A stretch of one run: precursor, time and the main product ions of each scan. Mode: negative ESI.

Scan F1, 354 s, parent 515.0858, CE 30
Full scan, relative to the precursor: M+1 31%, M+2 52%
347.0117 999
461.0987 201
348.0120 96
469.2134 34
462.0983 32
329.0018 16
365.0215 12
214.9146 12
112.9858 11

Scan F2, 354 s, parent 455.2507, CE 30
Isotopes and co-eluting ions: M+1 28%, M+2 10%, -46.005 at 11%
391.2354 999
409.2468 849
392.2386 154
410.2500 83
53.0281 60
265.8327 57
202.0850 54
137.1221 54
128.8836 53
101.9953 47

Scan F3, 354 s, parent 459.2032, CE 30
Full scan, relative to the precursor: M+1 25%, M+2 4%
149.0047 999
459.2073 976
191.9121 907
265.2775 905
277.1939 889

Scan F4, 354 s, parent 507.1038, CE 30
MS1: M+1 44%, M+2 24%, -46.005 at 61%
461.0992 999
462.0995 156
228.0545 42

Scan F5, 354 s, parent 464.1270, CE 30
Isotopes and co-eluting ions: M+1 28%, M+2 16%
61.9885 999
405.2321 16
419.0520 16

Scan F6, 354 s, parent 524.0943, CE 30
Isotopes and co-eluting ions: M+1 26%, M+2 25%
61.9885 999
391.2341 483
392.2383 150
469.2162 59
151.0277 45
229.9154 42

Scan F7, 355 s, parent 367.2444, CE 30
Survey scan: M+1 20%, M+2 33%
80.0602 999
304.9042 848

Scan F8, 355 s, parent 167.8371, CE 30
132.8682 999
167.8368 284
149.5657 62
68.4600 57
43.2805 55
42.4841 52
164.6854 46

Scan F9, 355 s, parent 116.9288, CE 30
116.9289 999
99.9261 22

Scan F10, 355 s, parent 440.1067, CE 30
269.0350 999
375.1659 921
376.1674 643
270.0356 472
271.0340 450
410.7728 352
241.0106 309

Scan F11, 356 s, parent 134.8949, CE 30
134.8950 999
134.8674 62
134.0476 11
134.9221 7
134.9394 7
134.9159 5

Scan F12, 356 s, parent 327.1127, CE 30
79.6177 999
185.4442 806
53.7055 783

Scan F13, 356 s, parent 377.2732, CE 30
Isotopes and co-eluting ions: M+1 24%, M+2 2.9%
172.4809 999
132.3298 955
117.4421 879
64.9065 799
55.7334 787
81.8904 767

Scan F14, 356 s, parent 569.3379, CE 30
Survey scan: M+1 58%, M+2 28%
391.2346 999
392.2389 123
61.9888 62
348.2867 47
505.3215 41
74.9044 39
82.0874 38
201.1529 38
91.9355 37
91.9167 35

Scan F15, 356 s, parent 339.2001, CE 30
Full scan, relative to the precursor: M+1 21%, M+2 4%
339.2003 999
339.3092 8
339.0938 7
339.0591 6
338.2093 5

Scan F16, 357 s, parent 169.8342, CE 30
134.8657 999
169.8343 333
132.8681 296
125.0246 266
51.9478 56

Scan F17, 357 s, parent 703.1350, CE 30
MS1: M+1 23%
497.0776 999
477.0750 939
457.0632 861
255.2337 571
357.0394 544
496.9930 516
281.2484 480
199.7707 470
420.0610 469
417.0575 465
87.8823 399

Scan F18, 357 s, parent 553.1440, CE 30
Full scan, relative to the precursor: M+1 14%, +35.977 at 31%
116.9285 999
194.9064 278
117.9290 183
431.2011 164
547.7007 155
138.1458 145

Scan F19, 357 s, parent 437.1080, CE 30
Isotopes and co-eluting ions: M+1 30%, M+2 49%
269.0344 999
270.0356 82
401.1352 57
152.9960 41
116.9288 33
180.8906 31

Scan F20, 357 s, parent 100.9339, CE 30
100.9339 999
73.0297 15

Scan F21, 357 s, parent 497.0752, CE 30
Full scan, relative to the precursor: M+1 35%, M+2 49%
461.0988 999
462.1007 170
274.8817 49
94.9809 47
347.0130 42
461.0140 38
328.9982 31
479.1114 29
459.1494 22
461.1847 19
172.8283 19
298.1001 18
258.2526 18
136.9294 17
396.2205 17
220.7578 16
262.3001 16
416.2739 16

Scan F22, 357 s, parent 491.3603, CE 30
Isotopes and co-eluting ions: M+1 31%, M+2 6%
433.2641 999
434.2674 136
73.9974 33

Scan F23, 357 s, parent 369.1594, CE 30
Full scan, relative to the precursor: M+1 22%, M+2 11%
168.9894 999
323.3336 629
323.1562 276
118.9935 194
116.9288 188
364.9440 164
136.0591 157
218.9908 154
208.0949 150
174.2052 149

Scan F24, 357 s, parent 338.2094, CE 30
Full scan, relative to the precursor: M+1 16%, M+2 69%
338.2094 999
96.9605 108
275.8346 14

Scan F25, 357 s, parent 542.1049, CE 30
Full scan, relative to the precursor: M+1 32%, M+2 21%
61.9885 999
101.4314 98
273.4544 73

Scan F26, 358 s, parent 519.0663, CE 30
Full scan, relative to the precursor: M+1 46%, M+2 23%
349.0087 999
348.0138 563
116.9287 268
347.0122 256
461.7403 220
392.3951 200
475.6575 200
276.8803 189
239.8831 183
148.9877 181

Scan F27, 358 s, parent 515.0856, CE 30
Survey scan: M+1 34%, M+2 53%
347.0115 999
461.0988 219
348.0121 86
469.2132 44
462.0983 32
112.9862 19
383.1225 18
365.0230 15
329.0021 14

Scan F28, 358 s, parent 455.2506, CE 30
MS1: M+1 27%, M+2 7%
391.2355 999
409.2458 847
392.2382 165
410.2495 70

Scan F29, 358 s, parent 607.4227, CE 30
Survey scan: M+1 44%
114.4362 999
570.3687 972
77.6609 953
103.5907 937
100.8489 929
97.2979 914
108.4409 870

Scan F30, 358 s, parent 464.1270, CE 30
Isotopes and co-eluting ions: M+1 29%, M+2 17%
61.9885 999
405.2298 17

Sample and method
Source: Thermus thermophilus
Mass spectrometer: Thermo Orbitrap Exploris 120
Preparation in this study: Milk culture extracted with methanol and methyl tert-butyl ether, filtered 0.22 um; reversed-phase UHPLC (HSS T3) on Orbitrap, full scan m/z 70-1050, positive and negative ESI; Compound Discoverer.
Strain: isolate AR1
Method: negative ion mode
Group: thermophile
Material: sterilized milk culture
Treatment: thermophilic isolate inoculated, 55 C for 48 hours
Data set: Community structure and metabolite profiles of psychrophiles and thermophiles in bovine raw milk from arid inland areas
